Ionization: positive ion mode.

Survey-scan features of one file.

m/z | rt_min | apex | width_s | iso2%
455.413 | 15.65 | 5.6e1 | 4 | -
511.393 | 15.65 | 5.0e1 | 5 | -
627.529 | 15.65 | 4.8e1 | 6 | -
553.434 | 15.65 | 4.7e1 | 4 | -
660.502 | 15.65 | 4.5e1 | 4 | -
420.339 | 15.65 | 4.0e1 | 5 | -
339.262 | 15.65 | 3.9e1 | 8 | -
485.479 | 15.65 | 3.8e1 | 5 | -
375.275 | 15.65 | 3.2e1 | 5 | -
563.510 | 15.66 | 1.1e2 | 5 | -
604.568 | 15.66 | 1.0e2 | 7 | -
615.509 | 15.66 | 9.7e1 | 6 | -
490.422 | 15.66 | 7.7e1 | 19 | -
593.565 | 15.66 | 7.5e1 | 6 | -
577.545 | 15.66 | 6.8e1 | 6 | -
654.565 | 15.66 | 5.4e1 | 5 | -
678.677 | 15.66 | 4.9e1 | 3 | -
639.525 | 15.66 | 4.3e1 | 6 | -
556.455 | 15.67 | 1.2e2 | 8 | -
507.458 | 15.67 | 1.1e2 | 21 | -
523.490 | 15.67 | 1.0e2 | 3 | -
443.331 | 15.67 | 1.0e2 | 16 | -
616.461 | 15.67 | 7.1e1 | 6 | -
457.337 | 15.67 | 6.5e1 | 10 | -
408.349 | 15.67 | 5.7e1 | 3 | -
688.654 | 15.67 | 5.1e1 | 8 | -
393.309 | 15.67 | 4.4e1 | 10 | -
499.503 | 15.67 | 4.0e1 | 6 | -
555.566 | 15.67 | 3.9e1 | 6 | -
526.424 | 15.68 | 1.3e2 | 12 | -
509.473 | 15.68 | 1.1e2 | 5 | -
435.358 | 15.68 | 9.4e1 | 10 | -
335.273 | 15.68 | 8.8e1 | 26 | -
636.625 | 15.68 | 8.8e1 | 7 | -
501.404 | 15.68 | 8.7e1 | 7 | -
646.605 | 15.68 | 8.0e1 | 12 | -
545.465 | 15.68 | 7.7e1 | 9 | -
397.333 | 15.68 | 5.2e1 | 4 | -
426.392 | 15.68 | 4.4e1 | 3 | -
431.323 | 15.68 | 4.3e1 | 7 | -
165.991 | 15.68 | 3.7e1 | 5 | -
602.548 | 15.69 | 9.1e1 | 23 | -
561.503 | 15.69 | 9.0e1 | 9 | -
632.593 | 15.69 | 8.7e1 | 8 | -
515.411 | 15.69 | 8.3e1 | 21 | -
453.405 | 15.69 | 8.1e1 | 3 | -
717.552 | 15.69 | 3.8e1 | 4 | -
567.554 | 15.69 | 7.3e1 | 9 | -
616.574 | 15.69 | 7.1e1 | 9 | -
638.650 | 15.69 | 5.3e1 | 7 | -
363.281 | 15.69 | 4.8e1 | 4 | -
453.779 | 15.69 | 4.6e1 | 10 | -
351.264 | 15.69 | 4.1e1 | 5 | -
675.492 | 15.69 | 3.8e1 | 3 | -
570.596 | 15.69 | 3.4e1 | 3 | -
666.691 | 15.69 | 3.2e1 | 5 | -
596.588 | 15.70 | 8.4e1 | 4 | -
650.634 | 15.70 | 7.7e1 | 11 | -
384.343 | 15.70 | 5.9e1 | 13 | -
553.424 | 15.70 | 4.9e1 | 7 | -
834.611 | 15.70 | 3.2e1 | 7 | -
529.426 | 15.71 | 1.3e2 | 24 | -
506.460 | 15.71 | 1.3e2 | 33 | -
574.518 | 15.71 | 1.3e2 | 16 | -
589.535 | 15.71 | 8.2e1 | 7 | -
630.583 | 15.71 | 7.7e1 | 13 | -
469.431 | 15.71 | 6.9e1 | 4 | -
354.286 | 15.71 | 4.8e1 | 14 | -
726.617 | 15.71 | 4.6e1 | 5 | -
566.559 | 15.72 | 1.3e2 | 4 | -
590.553 | 15.72 | 1.2e2 | 7 | -
608.597 | 15.72 | 1.0e2 | 3 | -
491.422 | 15.72 | 9.1e1 | 39 | -
563.520 | 15.72 | 8.8e1 | 3 | -
610.609 | 15.72 | 8.5e1 | 4 | -
501.399 | 15.72 | 8.5e1 | 5 | -
539.527 | 15.72 | 8.4e1 | 7 | -
380.326 | 15.72 | 7.1e1 | 5 | -
411.354 | 15.72 | 6.9e1 | 16 | -
676.658 | 15.72 | 6.3e1 | 7 | -
701.572 | 15.72 | 5.1e1 | 5 | -
427.382 | 15.72 | 5.0e1 | 7 | -
597.604 | 15.72 | 3.7e1 | 6 | -
497.361 | 15.72 | 3.6e1 | 4 | -
402.286 | 15.72 | 3.6e1 | 7 | -
322.284 | 15.72 | 3.3e1 | 6 | -
410.345 | 15.73 | 1.3e2 | 49 | -
551.511 | 15.73 | 1.1e2 | 9 | -
421.344 | 15.73 | 9.8e1 | 43 | -
568.567 | 15.73 | 9.8e1 | 7 | -
573.495 | 15.73 | 7.8e1 | 4 | -
443.327 | 15.73 | 7.4e1 | 5 | -
313.235 | 15.73 | 4.5e1 | 3 | -
729.575 | 15.73 | 3.0e1 | 5 | -
582.589 | 15.74 | 8.3e1 | 6 | -
457.338 | 15.74 | 6.9e1 | 5 | -
669.285 | 15.74 | 5.9e1 | 3 | -
406.330 | 15.74 | 3.7e1 | 6 | -
607.498 | 15.74 | 3.5e1 | 5 | -
521.473 | 15.74 | 1.3e2 | 16 | -
523.483 | 15.74 | 1.2e2 | 14 | -
594.587 | 15.74 | 1.0e2 | 9 | -
547.487 | 15.74 | 9.3e1 | 3 | -
495.458 | 15.74 | 9.2e1 | 3 | -
598.504 | 15.74 | 8.4e1 | 5 | -
617.582 | 15.74 | 4.4e1 | 4 | -
375.267 | 15.74 | 3.3e1 | 4 | -
546.491 | 15.75 | 1.4e2 | 19 | -
512.410 | 15.75 | 1.1e2 | 5 | -
622.618 | 15.75 | 1.1e2 | 5 | -
526.528 | 15.75 | 1.0e2 | 15 | -
463.387 | 15.75 | 9.4e1 | 16 | -
473.369 | 15.75 | 8.5e1 | 8 | -
497.470 | 15.75 | 8.5e1 | 13 | -
559.480 | 15.75 | 8.0e1 | 13 | -
646.616 | 15.75 | 7.3e1 | 4 | -
596.604 | 15.75 | 7.2e1 | 5 | -
627.523 | 15.75 | 6.2e1 | 5 | -
426.385 | 15.75 | 5.0e1 | 5 | -
610.511 | 15.75 | 5.0e1 | 5 | -
637.641 | 15.75 | 4.3e1 | 4 | -
653.523 | 15.75 | 3.9e1 | 7 | -
639.651 | 15.75 | 3.1e1 | 4 | -
563.513 | 15.76 | 1.2e2 | 5 | -
608.593 | 15.76 | 1.1e2 | 14 | -
487.372 | 15.76 | 1.1e2 | 6 | -
630.594 | 15.76 | 6.9e1 | 7 | -
747.565 | 15.76 | 5.1e1 | 16 | -
663.650 | 15.76 | 4.8e1 | 11 | -
102.090 | 15.76 | 3.4e1 | 12 | -
352.291 | 15.76 | 3.2e1 | 3 | -
535.483 | 15.77 | 1.4e2 | 26 | -
494.459 | 15.77 | 1.3e2 | 16 | -
463.393 | 15.77 | 9.9e1 | 4 | -
503.419 | 15.77 | 9.8e1 | 25 | -
698.613 | 15.77 | 6.8e1 | 3 | -
502.417 | 15.77 | 6.2e1 | 8 | -
408.349 | 15.77 | 6.0e1 | 3 | -
688.664 | 15.77 | 4.8e1 | 4 | -
444.343 | 15.77 | 3.4e1 | 10 | -
498.492 | 15.78 | 1.1e2 | 44 | -
517.426 | 15.78 | 1.0e2 | 9 | -
553.442 | 15.78 | 6.0e1 | 5 | -
394.343 | 15.78 | 5.5e1 | 9 | -
654.564 | 15.78 | 5.5e1 | 3 | -
666.563 | 15.78 | 4.4e1 | 4 | -
381.322 | 15.78 | 3.8e1 | 6 | -
339.260 | 15.78 | 3.1e1 | 4 | -
542.430 | 15.79 | 1.1e2 | 16 | -
505.441 | 15.79 | 1.1e2 | 17 | -
512.401 | 15.79 | 1.1e2 | 25 | -
424.359 | 15.79 | 1.0e2 | 18 | -
557.461 | 15.79 | 1.0e2 | 9 | -
533.470 | 15.79 | 1.0e2 | 5 | -
702.533 | 15.79 | 9.9e1 | 31 | -
525.499 | 15.79 | 8.3e1 | 3 | -
476.407 | 15.79 | 7.5e1 | 4 | -
624.641 | 15.79 | 6.9e1 | 5 | -
644.593 | 15.79 | 5.8e1 | 5 | -
431.320 | 15.79 | 5.4e1 | 4 | -
667.561 | 15.79 | 5.2e1 | 5 | -
365.278 | 15.79 | 5.2e1 | 11 | -
420.342 | 15.79 | 3.7e1 | 4 | -
517.433 | 15.80 | 1.2e2 | 29 | -
467.416 | 15.80 | 7.7e1 | 3 | -
500.397 | 15.80 | 6.1e1 | 4 | -
434.357 | 15.80 | 4.8e1 | 13 | -
666.675 | 15.80 | 4.5e1 | 8 | -
692.605 | 15.80 | 8.9e1 | 3 | -
583.493 | 15.80 | 8.3e1 | 7 | -
746.557 | 15.80 | 7.5e1 | 68 | -
413.274 | 15.80 | 4.3e1 | 6 | -
661.505 | 15.80 | 4.1e1 | 6 | -
514.530 | 15.80 | 3.3e1 | 10 | -
466.410 | 15.81 | 1.2e2 | 26 | -
670.564 | 15.81 | 1.1e2 | 6 | -
465.400 | 15.81 | 1.1e2 | 6 | -
551.520 | 15.81 | 1.0e2 | 5 | -
545.462 | 15.81 | 1.0e2 | 3 | -
544.472 | 15.81 | 8.7e1 | 6 | -
439.384 | 15.81 | 8.2e1 | 10 | -
490.420 | 15.81 | 7.8e1 | 4 | -
664.652 | 15.81 | 6.8e1 | 3 | -
353.283 | 15.81 | 5.8e1 | 8 | -
569.575 | 15.81 | 4.0e1 | 5 | -
788.599 | 15.81 | 3.7e1 | 8 | -
385.340 | 15.81 | 3.5e1 | 4 | -
472.369 | 15.81 | 3.4e1 | 4 | -
215.124 | 15.81 | 3.1e1 | 4 | -
542.439 | 15.82 | 1.2e2 | 6 | -
547.479 | 15.82 | 1.1e2 | 4 | -
435.357 | 15.82 | 1.1e2 | 12 | -
518.451 | 15.82 | 1.1e2 | 6 | -
423.352 | 15.82 | 1.1e2 | 4 | -
622.608 | 15.82 | 9.5e1 | 5 | -
632.598 | 15.82 | 8.6e1 | 3 | -
357.253 | 15.82 | 8.4e1 | 6 | -
363.276 | 15.82 | 7.8e1 | 4 | -
672.527 | 15.82 | 7.7e1 | 5 | -
446.336 | 15.82 | 6.8e1 | 7 | -
470.459 | 15.82 | 6.8e1 | 10 | -
527.520 | 15.82 | 5.4e1 | 4 | -
595.588 | 15.82 | 5.2e1 | 6 | -
349.274 | 15.82 | 5.2e1 | 5 | -
494.797 | 15.82 | 3.9e1 | 3 | -
389.287 | 15.82 | 3.7e1 | 4 | -
112.085 | 15.82 | 3.0e1 | 7 | -
556.446 | 15.83 | 1.3e2 | 7 | -
537.502 | 15.83 | 1.2e2 | 5 | -
423.346 | 15.83 | 1.2e2 | 30 | -
495.451 | 15.83 | 1.2e2 | 14 | -
480.436 | 15.83 | 1.2e2 | 6 | -
483.448 | 15.83 | 9.2e1 | 9 | -
616.459 | 15.83 | 8.8e1 | 10 | -
409.345 | 15.83 | 7.7e1 | 10 | -
462.383 | 15.83 | 7.0e1 | 17 | -
595.487 | 15.83 | 6.3e1 | 5 | -
541.544 | 15.83 | 6.3e1 | 5 | -
554.436 | 15.83 | 6.2e1 | 5 | -
637.623 | 15.83 | 6.1e1 | 5 | -
500.405 | 15.83 | 5.5e1 | 4 | -
639.545 | 15.83 | 4.8e1 | 5 | -
442.417 | 15.83 | 4.3e1 | 4 | -
375.262 | 15.83 | 4.1e1 | 8 | -
354.189 | 15.83 | 3.7e1 | 7 | -
513.518 | 15.83 | 3.4e1 | 9 | -
397.212 | 15.84 | 9.0e1 | 10 | -
553.541 | 15.84 | 6.8e1 | 9 | -
415.298 | 15.84 | 6.4e1 | 9 | -
698.600 | 15.84 | 5.9e1 | 4 | -
663.464 | 15.84 | 5.3e1 | 3 | -
367.299 | 15.84 | 5.2e1 | 4 | -
528.548 | 15.84 | 3.6e1 | 4 | -
574.525 | 15.85 | 1.3e2 | 5 | -
523.479 | 15.85 | 1.3e2 | 6 | -
606.584 | 15.85 | 1.1e2 | 6 | -
599.498 | 15.85 | 9.7e1 | 9 | -
443.330 | 15.85 | 9.2e1 | 5 | -
671.558 | 15.85 | 6.3e1 | 5 | -
644.476 | 15.85 | 5.8e1 | 6 | -
371.276 | 15.85 | 5.1e1 | 5 | -
684.194 | 15.85 | 3.3e1 | 6 | -
339.336 | 15.85 | 3.1e1 | 4 | -
543.445 | 15.85 | 1.1e2 | 27 | -
512.410 | 15.85 | 1.1e2 | 4 | -
459.345 | 15.85 | 1.0e2 | 20 | -
563.525 | 15.85 | 1.0e2 | 8 | -
636.626 | 15.85 | 9.6e1 | 5 | -
662.628 | 15.85 | 9.5e1 | 5 | -
419.321 | 15.85 | 6.0e1 | 6 | -
483.366 | 15.85 | 5.6e1 | 5 | -
327.259 | 15.85 | 3.5e1 | 12 | -
610.175 | 15.85 | 3.1e1 | 5 | -
424.357 | 15.86 | 1.1e2 | 6 | -
659.517 | 15.86 | 9.1e1 | 9 | -
511.489 | 15.86 | 8.4e1 | 4 | -
714.597 | 15.86 | 7.7e1 | 4 | -
488.390 | 15.86 | 7.0e1 | 6 | -
486.389 | 15.86 | 6.2e1 | 12 | -
703.534 | 15.86 | 6.2e1 | 12 | -
102.087 | 15.86 | 4.5e1 | 6 | -
549.500 | 15.87 | 1.2e2 | 11 | -
509.472 | 15.87 | 1.2e2 | 10 | -
475.390 | 15.87 | 1.2e2 | 19 | -
451.383 | 15.87 | 1.1e2 | 22 | -
558.485 | 15.87 | 9.5e1 | 10 | -
613.515 | 15.87 | 8.2e1 | 8 | -
790.583 | 15.87 | 6.2e1 | 8 | -
408.345 | 15.87 | 5.7e1 | 7 | -
431.327 | 15.87 | 5.7e1 | 4 | -
573.469 | 15.88 | 1.3e2 | 3 | -
556.450 | 15.88 | 1.3e2 | 10 | -
560.503 | 15.88 | 1.3e2 | 19 | -
406.924 | 15.88 | 1.2e2 | 8 | -
542.428 | 15.88 | 1.1e2 | 6 | -
539.522 | 15.88 | 1.1e2 | 6 | -
461.365 | 15.88 | 9.9e1 | 5 | -
497.472 | 15.88 | 8.6e1 | 4 | -
410.920 | 15.88 | 8.2e1 | 6 | -
575.517 | 15.88 | 8.2e1 | 6 | -
650.646 | 15.88 | 8.1e1 | 6 | -
660.626 | 15.88 | 7.3e1 | 12 | -
621.594 | 15.88 | 7.1e1 | 7 | -
674.644 | 15.88 | 6.4e1 | 10 | -
514.418 | 15.88 | 6.2e1 | 8 | -
396.220 | 15.88 | 5.4e1 | 7 | -
369.311 | 15.88 | 4.0e1 | 5 | -
702.685 | 15.88 | 3.8e1 | 6 | -
327.248 | 15.88 | 3.8e1 | 4 | -
322.287 | 15.88 | 3.2e1 | 8 | -
606.579 | 15.89 | 1.4e2 | 14 | -
507.448 | 15.89 | 1.3e2 | 11 | -
588.532 | 15.89 | 1.3e2 | 28 | -
634.605 | 15.89 | 1.2e2 | 4 | -
557.451 | 15.89 | 1.1e2 | 6 | -
525.505 | 15.89 | 1.1e2 | 21 | -
545.458 | 15.89 | 1.1e2 | 3 | -
530.449 | 15.89 | 1.0e2 | 10 | -
568.562 | 15.89 | 9.7e1 | 10 | -
648.625 | 15.89 | 9.7e1 | 4 | -
641.533 | 15.89 | 9.6e1 | 5 | -
379.300 | 15.89 | 9.4e1 | 20 | -
394.334 | 15.89 | 6.6e1 | 7 | -
427.378 | 15.89 | 5.7e1 | 7 | -
716.544 | 15.89 | 5.3e1 | 6 | -
456.440 | 15.89 | 5.3e1 | 10 | -
460.361 | 15.89 | 5.2e1 | 8 | -
500.391 | 15.89 | 5.1e1 | 4 | -
678.247 | 15.89 | 4.4e1 | 24 | -
282.274 | 15.89 | 4.1e1 | 13 | -
591.402 | 15.89 | 4.0e1 | 4 | -
245.880 | 15.89 | 3.7e1 | 3 | -
795.532 | 15.89 | 3.3e1 | 8 | -
527.425 | 15.90 | 1.2e2 | 10 | -
491.419 | 15.90 | 1.1e2 | 16 | -
512.507 | 15.90 | 1.0e2 | 39 | -
433.345 | 15.90 | 9.3e1 | 3 | -
353.284 | 15.90 | 6.2e1 | 3 | -
149.022 | 15.90 | 6.0e1 | 40 | -
217.101 | 15.90 | 5.2e1 | 18 | -
407.326 | 15.90 | 4.9e1 | 4 | -
341.271 | 15.90 | 4.6e1 | 4 | -
417.311 | 15.90 | 3.9e1 | 5 | -
571.466 | 15.91 | 1.2e2 | 17 | -
489.401 | 15.91 | 1.2e2 | 6 | -
501.404 | 15.91 | 1.1e2 | 12 | -
453.401 | 15.91 | 9.9e1 | 10 | -
567.550 | 15.91 | 9.3e1 | 6 | -
568.452 | 15.91 | 7.5e1 | 6 | -
638.638 | 15.91 | 7.4e1 | 3 | -
273.163 | 15.91 | 7.0e1 | 25 | -
744.568 | 15.91 | 5.7e1 | 6 | -
623.627 | 15.91 | 5.0e1 | 5 | -
688.651 | 15.91 | 4.9e1 | 4 | -
405.326 | 15.91 | 4.6e1 | 5 | -
719.536 | 15.91 | 3.7e1 | 6 | -
249.183 | 15.91 | 3.5e1 | 6 | -
465.395 | 15.91 | 1.3e2 | 7 | -
506.456 | 15.91 | 1.2e2 | 16 | -
616.564 | 15.91 | 8.4e1 | 4 | -
411.349 | 15.91 | 8.0e1 | 12 | -
597.487 | 15.91 | 7.8e1 | 5 | -
476.404 | 15.91 | 7.8e1 | 8 | -
554.449 | 15.91 | 6.5e1 | 5 | -
426.383 | 15.91 | 5.3e1 | 6 | -
697.578 | 15.91 | 4.9e1 | 4 | -
395.329 | 15.91 | 4.8e1 | 5 | -
570.585 | 15.91 | 3.2e1 | 5 | -
628.527 | 15.92 | 1.1e2 | 6 | -
363.264 | 15.92 | 9.1e1 | 8 | -
450.374 | 15.92 | 8.6e1 | 5 | -
470.451 | 15.92 | 6.9e1 | 9 | -
431.320 | 15.92 | 5.9e1 | 5 | -
834.608 | 15.92 | 3.9e1 | 9 | -
322.293 | 15.92 | 3.5e1 | 6 | -
774.572 | 15.92 | 3.1e1 | 3 | -
540.538 | 15.93 | 1.3e2 | 31 | -
533.462 | 15.93 | 1.3e2 | 15 | -
436.367 | 15.93 | 8.2e1 | 9 | -
646.615 | 15.93 | 7.3e1 | 5 | -
621.437 | 15.93 | 6.3e1 | 4 | -
486.489 | 15.93 | 4.6e1 | 3 | -
747.553 | 15.93 | 4.1e1 | 4 | -
611.612 | 15.93 | 3.2e1 | 5 | -
536.162 | 15.93 | 3.1e1 | 6 | -
622.614 | 15.94 | 1.0e2 | 4 | -
443.330 | 15.94 | 1.0e2 | 12 | -
547.491 | 15.94 | 9.8e1 | 4 | -
599.498 | 15.94 | 9.3e1 | 9 | -
429.314 | 15.94 | 6.8e1 | 9 | -
672.515 | 15.94 | 6.6e1 | 5 | -
367.309 | 15.94 | 6.4e1 | 4 | -
698.610 | 15.94 | 6.3e1 | 4 | -
674.650 | 15.94 | 5.7e1 | 5 | -
617.570 | 15.94 | 4.7e1 | 4 | -
730.556 | 15.94 | 4.3e1 | 5 | -
620.592 | 15.95 | 1.3e2 | 26 | -
517.436 | 15.95 | 1.1e2 | 7 | -
452.399 | 15.95 | 1.1e2 | 5 | -
544.465 | 15.95 | 9.6e1 | 15 | -
569.464 | 15.95 | 9.6e1 | 12 | -
540.430 | 15.95 | 7.9e1 | 21 | -
502.411 | 15.95 | 7.6e1 | 10 | -
516.434 | 15.95 | 7.6e1 | 6 | -
712.615 | 15.95 | 6.1e1 | 3 | -
354.287 | 15.95 | 5.4e1 | 8 | -
567.445 | 15.95 | 5.3e1 | 4 | -
393.305 | 15.95 | 5.2e1 | 3 | -
420.342 | 15.95 | 4.6e1 | 5 | -
547.388 | 15.95 | 4.6e1 | 4 | -
373.236 | 15.95 | 3.3e1 | 4 | -
439.379 | 15.96 | 9.4e1 | 7 | -
464.399 | 15.96 | 8.2e1 | 15 | -
655.553 | 15.96 | 6.9e1 | 11 | -
484.475 | 15.96 | 6.4e1 | 7 | -
644.495 | 15.96 | 6.0e1 | 6 | -
711.588 | 15.96 | 4.7e1 | 5 | -
692.682 | 15.96 | 4.6e1 | 4 | -
760.573 | 15.96 | 4.4e1 | 6 | -
704.522 | 15.96 | 4.0e1 | 3 | -
